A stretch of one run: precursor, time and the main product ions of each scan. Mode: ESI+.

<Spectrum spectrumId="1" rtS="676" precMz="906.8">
<peak_mz>227.0 702.9 903.6 904.6 634.9 591.3 566.9 362.9 430.9 515.2 494.6 575.3 504.3 461.2</peak_mz>
<rel_int>100 37 34 26 25 19 18 17 17 14 13 13 13 12</rel_int>
</Spectrum>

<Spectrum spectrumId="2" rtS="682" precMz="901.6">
<peak_mz>901.5 227.0 591.3 430.9 883.5 159.0 362.9 634.9 851.5 886.5 566.9 592.3 824.5 770.9</peak_mz>
<rel_int>100 38 23 21 18 16 16 14 13 12 11 9 9 9</rel_int>
</Spectrum>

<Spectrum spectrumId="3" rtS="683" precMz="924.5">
<peak_mz>924.5 226.9 912.0 449.3 242.9 430.9 573.5 659.3 442.9 922.0 388.9 566.9 860.7 893.5</peak_mz>
<rel_int>100 76 28 27 27 23 23 22 18 18 18 18 17 17</rel_int>
</Spectrum>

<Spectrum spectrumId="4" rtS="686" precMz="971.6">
<peak_mz>226.9 702.9 430.9 362.9 906.8 566.9 159.0 971.5 838.8 498.9 133.6 227.9 216.9 156.1</peak_mz>
<rel_int>100 32 18 13 13 11 11 9 9 9 8 8 8 7</rel_int>
</Spectrum>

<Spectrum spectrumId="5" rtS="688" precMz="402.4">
<peak_mz>402.4 150.1 283.3 402.2 236.8 261.1 284.3 132.1 188.9 402.2 333.2 400.2 249.1 399.3</peak_mz>
<rel_int>100 23 10 9 9 9 9 8 8 8 7 7 7 5</rel_int>
</Spectrum>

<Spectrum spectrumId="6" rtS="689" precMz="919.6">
<peak_mz>226.9 919.6 362.9 430.9 917.6 591.2 522.6 677.3 515.9 728.8 514.9 513.9 593.3 886.3</peak_mz>
<rel_int>100 79 36 35 34 26 25 24 23 23 22 21 21 21</rel_int>
</Spectrum>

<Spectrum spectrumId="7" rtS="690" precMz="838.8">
<peak_mz>227.0 702.9 566.9 430.9 228.0 159.0 498.9 634.9 442.3 770.8 567.9 229.0 243.9 253.1</peak_mz>
<rel_int>100 40 28 24 18 16 15 13 13 9 9 9 9 8</rel_int>
</Spectrum>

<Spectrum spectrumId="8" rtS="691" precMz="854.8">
<peak_mz>757.6 377.3 227.0 841.7 573.5 758.6 501.3 715.6 181.0 573.4 419.3 297.0 645.5 430.9</peak_mz>
<rel_int>100 37 31 30 28 28 24 22 19 19 19 19 19 17</rel_int>
</Spectrum>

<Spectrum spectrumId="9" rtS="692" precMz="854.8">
<peak_mz>757.6 227.0 758.6 449.3 551.5 461.4 377.3 715.6 491.3 291.2 573.5 501.4 430.9 548.5</peak_mz>
<rel_int>100 59 40 37 36 29 28 26 26 25 25 24 22 22</rel_int>
</Spectrum>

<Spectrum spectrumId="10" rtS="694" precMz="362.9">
<peak_mz>227.0 159.0 160.0 228.0 363.2 360.2 361.2 91.0 363.3 135.1 166.1 361.3 176.9 355.1</peak_mz>
<rel_int>100 63 8 8 7 6 6 5 4 4 4 3 3 3</rel_int>
</Spectrum>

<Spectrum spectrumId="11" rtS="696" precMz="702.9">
<peak_mz>430.9 227.0 362.9 498.9 159.0 566.9 431.9 634.9 294.9 699.0 699.5 227.9 499.9 702.8</peak_mz>
<rel_int>100 77 56 38 25 21 11 10 9 8 8 7 6 5</rel_int>
</Spectrum>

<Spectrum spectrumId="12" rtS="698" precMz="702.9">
<peak_mz>227.0 430.9 362.9 159.0 498.9 294.9 566.9 634.9 245.0 567.9 158.9 432.9 669.5 286.3</peak_mz>
<rel_int>100 100 36 25 24 15 15 12 9 9 8 8 8 7</rel_int>
</Spectrum>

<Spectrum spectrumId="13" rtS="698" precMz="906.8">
<peak_mz>226.9 362.9 634.9 770.9 566.9 702.9 903.6 607.3 430.9 159.0 631.2 520.2 294.9 904.6</peak_mz>
<rel_int>100 27 19 18 18 17 17 13 12 10 10 8 8 8</rel_int>
</Spectrum>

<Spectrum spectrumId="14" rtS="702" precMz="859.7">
<peak_mz>859.7 757.6 758.6 227.0 501.4 449.3 377.3 759.6 603.5 645.5 461.4 378.3 552.5 646.5</peak_mz>
<rel_int>100 14 10 7 7 5 5 4 4 4 3 3 3 3</rel_int>
</Spectrum>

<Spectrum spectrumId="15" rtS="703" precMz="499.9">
<peak_mz>227.0 159.0 496.6 362.9 184.9 294.9 497.6 497.0 497.3 229.0 495.6 295.0 133.1 268.0</peak_mz>
<rel_int>100 41 33 21 12 10 7 7 7 6 6 6 6 6</rel_int>
</Spectrum>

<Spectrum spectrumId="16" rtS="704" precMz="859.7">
<peak_mz>859.7 757.6 758.6 501.4 449.3 253.1 377.3 227.0 759.6 207.1 645.5 181.0 489.4 585.5</peak_mz>
<rel_int>100 36 14 12 11 11 9 9 8 7 7 7 6 6</rel_int>
</Spectrum>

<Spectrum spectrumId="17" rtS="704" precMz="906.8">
<peak_mz>227.0 362.9 903.6 702.9 904.6 566.9 498.9 430.9 229.0 216.9 634.9 432.9 294.9 770.9</peak_mz>
<rel_int>100 31 27 26 17 17 15 13 13 12 12 11 11 10</rel_int>
</Spectrum>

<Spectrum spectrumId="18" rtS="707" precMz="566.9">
<peak_mz>227.0 362.9 430.9 294.9 159.0 363.9 217.9 217.2 499.5 136.9 121.1 566.9 546.5 566.6</peak_mz>
<rel_int>100 65 51 28 23 10 9 8 8 7 7 7 7 7</rel_int>
</Spectrum>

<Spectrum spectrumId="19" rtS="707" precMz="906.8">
<peak_mz>227.0 903.6 634.9 702.9 159.0 566.9 902.6 498.9 362.9 430.9 770.8 904.6 838.8 229.0</peak_mz>
<rel_int>100 25 22 21 20 19 18 17 16 16 16 15 10 10</rel_int>
</Spectrum>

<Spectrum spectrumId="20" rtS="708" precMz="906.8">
<peak_mz>227.0 903.6 902.5 362.9 904.6 566.9 770.9 702.9 634.9 430.9 159.0 838.8 575.3 498.9</peak_mz>
<rel_int>100 59 44 43 37 33 29 29 23 22 20 15 14 14</rel_int>
</Spectrum>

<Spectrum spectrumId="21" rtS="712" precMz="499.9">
<peak_mz>227.0 159.0 496.6 294.9 362.9 497.6 184.9 430.9 229.0 496.8 388.9 157.0 419.0 156.2</peak_mz>
<rel_int>100 27 24 18 17 17 14 13 9 9 9 7 7 6</rel_int>
</Spectrum>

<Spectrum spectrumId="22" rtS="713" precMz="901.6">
<peak_mz>901.5 227.0 883.5 566.9 702.9 362.9 498.9 634.9 430.9 851.5 504.2 159.0 591.3 884.5</peak_mz>
<rel_int>100 18 9 7 7 6 6 5 5 4 3 3 3 3</rel_int>
</Spectrum>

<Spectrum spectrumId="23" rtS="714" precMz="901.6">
<peak_mz>901.5 227.0 770.8 634.9 566.9 702.9 498.9 430.9 883.5 362.9 838.8 661.3 884.5 898.8</peak_mz>
<rel_int>100 31 25 14 12 11 11 10 9 9 9 6 5 5</rel_int>
</Spectrum>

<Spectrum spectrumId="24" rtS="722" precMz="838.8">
<peak_mz>227.0 702.9 430.9 566.9 362.9 159.0 634.9 770.8 294.9 498.9 704.9 836.7 363.9 537.5</peak_mz>
<rel_int>100 40 39 35 26 25 24 21 12 12 11 11 11 11</rel_int>
</Spectrum>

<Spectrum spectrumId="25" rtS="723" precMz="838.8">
<peak_mz>226.9 566.9 702.9 430.9 159.0 634.9 770.8 362.9 635.9 294.9 242.9 367.1 705.0 363.9</peak_mz>
<rel_int>100 41 27 22 18 14 11 9 7 7 7 6 6 5</rel_int>
</Spectrum>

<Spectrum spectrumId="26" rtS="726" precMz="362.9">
<peak_mz>227.0 159.0 363.2 363.2 235.1 361.2 234.2 361.2 182.9 228.0 361.3 138.8 160.0 95.9</peak_mz>
<rel_int>100 93 9 7 5 4 4 4 4 4 4 3 3 3</rel_int>
</Spectrum>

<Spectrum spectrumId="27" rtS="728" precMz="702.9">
<peak_mz>430.9 227.0 498.9 362.9 566.9 159.0 634.9 294.9 702.9 431.9 432.9 239.0 336.9 364.9</peak_mz>
<rel_int>100 53 48 37 20 14 11 8 8 6 6 5 5 4</rel_int>
</Spectrum>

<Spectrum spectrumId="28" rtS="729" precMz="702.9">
<peak_mz>430.9 227.0 159.0 362.9 294.9 431.9 498.9 634.9 363.9 566.9 228.0 435.8 702.9 432.9</peak_mz>
<rel_int>100 66 38 34 22 15 15 13 12 11 9 9 9 8</rel_int>
</Spectrum>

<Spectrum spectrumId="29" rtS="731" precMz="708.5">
<peak_mz>495.3 708.5 663.5 551.3 496.3 552.3 607.4 664.5 439.2 440.2 362.9 665.5 430.9 663.5</peak_mz>
<rel_int>100 68 66 46 33 24 22 20 16 14 13 13 10 9</rel_int>
</Spectrum>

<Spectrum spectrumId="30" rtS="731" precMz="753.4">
<peak_mz>685.4 686.4 709.4 753.4 688.4 687.5 430.9 362.9 710.4 689.4 227.0 753.6 495.3 687.4</peak_mz>
<rel_int>100 55 16 15 11 10 9 9 9 8 8 7 6 6</rel_int>
</Spectrum>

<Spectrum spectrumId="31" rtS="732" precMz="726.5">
<peak_mz>685.4 686.4 687.4 688.4</peak_mz>
<rel_int>100 45 10 2</rel_int>
</Spectrum>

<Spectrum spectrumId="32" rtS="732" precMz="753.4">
<peak_mz>685.4 686.4 227.0 687.4 753.4 750.6 478.9 710.4 711.4 751.5 571.6 600.5 626.5 685.2</peak_mz>
<rel_int>100 45 18 11 6 5 4 4 4 4 4 4 4 4</rel_int>
</Spectrum>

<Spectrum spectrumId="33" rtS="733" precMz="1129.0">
<peak_mz>466.5 467.5 227.0 462.8 685.4 1129.0 468.5 430.9 362.9 465.5 906.8 294.9 859.7 1127.0</peak_mz>
<rel_int>100 35 15 12 11 11 10 8 7 7 7 6 6 6</rel_int>
</Spectrum>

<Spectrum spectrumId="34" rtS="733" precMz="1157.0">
<peak_mz>494.6 495.6 226.9 1157.0 685.4 496.6 686.4 498.9 431.9 362.9 634.9 1156.7 159.0 566.9</peak_mz>
<rel_int>100 41 28 15 11 11 10 8 7 7 7 7 6 6</rel_int>
</Spectrum>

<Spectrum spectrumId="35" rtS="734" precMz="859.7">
<peak_mz>859.7 758.6 757.6 227.0 291.2 645.5 505.4 461.4 685.4 449.3 362.9 686.4 377.3 501.4</peak_mz>
<rel_int>100 12 12 11 8 5 5 5 4 4 4 4 4 4</rel_int>
</Spectrum>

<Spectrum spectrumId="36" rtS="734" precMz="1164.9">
<peak_mz>685.4 686.4 226.9 687.4 1164.9 498.9 430.9 362.9 420.9 508.6 502.5 688.5 159.0 864.8</peak_mz>
<rel_int>100 36 23 16 9 9 7 5 5 5 5 5 5 4</rel_int>
</Spectrum>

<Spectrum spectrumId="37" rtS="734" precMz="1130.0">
<peak_mz>466.5 467.5 430.9 1130.0 227.0 468.5 686.4 859.7 295.7 463.2 388.9 498.9 1032.8 492.9</peak_mz>
<rel_int>100 42 17 13 12 11 8 7 7 7 6 5 5 5</rel_int>
</Spectrum>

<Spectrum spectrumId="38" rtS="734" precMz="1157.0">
<peak_mz>494.6 495.6 227.0 685.4 496.6 1157.0 1060.3 1022.8 465.2 494.7 159.0 181.0 365.3 409.0</peak_mz>
<rel_int>100 50 27 13 12 11 8 8 8 8 7 7 7 7</rel_int>
</Spectrum>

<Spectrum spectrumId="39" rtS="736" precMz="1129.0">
<peak_mz>466.5 467.5 227.0 362.9 468.5 859.7 634.9 702.9 430.9 566.9 1129.0 379.9 1024.3 294.9</peak_mz>
<rel_int>100 53 22 15 15 13 11 11 10 10 10 10 9 9</rel_int>
</Spectrum>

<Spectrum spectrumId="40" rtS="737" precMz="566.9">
<peak_mz>362.9 226.9 159.0 430.9 294.9 228.0 282.3 315.3 466.5 365.2 562.9 151.3 493.5 159.0</peak_mz>
<rel_int>100 76 64 49 19 13 10 10 10 9 9 9 9 8</rel_int>
</Spectrum>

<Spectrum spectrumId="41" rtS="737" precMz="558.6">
<peak_mz>558.6 226.9 480.5 218.9 481.5 526.8 252.9 556.5 294.9 216.9 420.9 248.7 424.9 502.9</peak_mz>
<rel_int>100 26 16 16 11 11 10 10 10 9 9 9 9 9</rel_int>
</Spectrum>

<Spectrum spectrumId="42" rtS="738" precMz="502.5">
<peak_mz>502.5 226.9 228.0 500.5 301.2 502.3 410.7 499.4 320.9 229.0 430.7 159.0 184.9 168.4</peak_mz>
<rel_int>100 13 8 8 6 5 4 4 4 4 4 3 3 3</rel_int>
</Spectrum>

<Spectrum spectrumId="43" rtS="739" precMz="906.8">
<peak_mz>226.9 362.9 159.0 430.9 770.8 702.9 903.6 634.9 294.9 498.9 636.9 566.9 228.0 576.3</peak_mz>
<rel_int>100 44 40 27 17 17 17 16 15 14 14 13 11 10</rel_int>
</Spectrum>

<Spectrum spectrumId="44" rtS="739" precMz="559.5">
<peak_mz>559.5 559.4 488.9 201.0 305.1 352.9 437.2 187.9 514.0 298.3 362.9 517.1 557.1</peak_mz>
<rel_int>100 14 8 6 6 6 6 6 5 5 5 5 5</rel_int>
</Spectrum>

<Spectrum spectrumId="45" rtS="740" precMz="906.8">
<peak_mz>227.0 903.6 159.0 362.9 634.9 430.9 566.9 702.9 498.9 904.6 770.9 838.8 771.9 576.3</peak_mz>
<rel_int>100 34 34 29 26 25 17 16 15 15 14 12 12 11</rel_int>
</Spectrum>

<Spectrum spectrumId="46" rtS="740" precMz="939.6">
<peak_mz>227.0 939.6 362.9 634.9 430.9 498.9 537.2 243.9 770.8 903.6 935.6 499.9 277.1 635.9</peak_mz>
<rel_int>100 70 35 22 17 17 15 15 15 13 13 12 11 10</rel_int>
</Spectrum>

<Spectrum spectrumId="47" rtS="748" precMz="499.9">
<peak_mz>227.0 159.0 362.9 496.6 294.9 91.0 250.2 474.3 176.0 228.0 432.9 497.3 496.5 430.9</peak_mz>
<rel_int>100 12 10 8 8 5 4 4 4 4 4 3 3 3</rel_int>
</Spectrum>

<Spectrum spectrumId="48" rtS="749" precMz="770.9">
<peak_mz>227.0 498.9 430.9 566.9 362.9 634.9 159.0 702.9 499.9 294.9 431.9 635.9 568.9 770.9</peak_mz>
<rel_int>100 92 74 61 60 34 29 22 16 14 12 10 9 9</rel_int>
</Spectrum>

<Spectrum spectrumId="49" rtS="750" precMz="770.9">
<peak_mz>227.0 498.9 430.9 566.9 362.9 634.9 159.0 702.9 500.9 432.9 499.9 363.9 703.9 567.9</peak_mz>
<rel_int>100 89 77 74 42 39 27 16 12 10 9 9 9 9</rel_int>
</Spectrum>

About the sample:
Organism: Cyanobacteria
Instrument: maXis
Preparation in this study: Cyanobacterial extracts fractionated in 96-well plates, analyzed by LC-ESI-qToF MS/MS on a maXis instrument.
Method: LC-ESI-qToF MS/MS, maXis
Title: Cyanobacteria
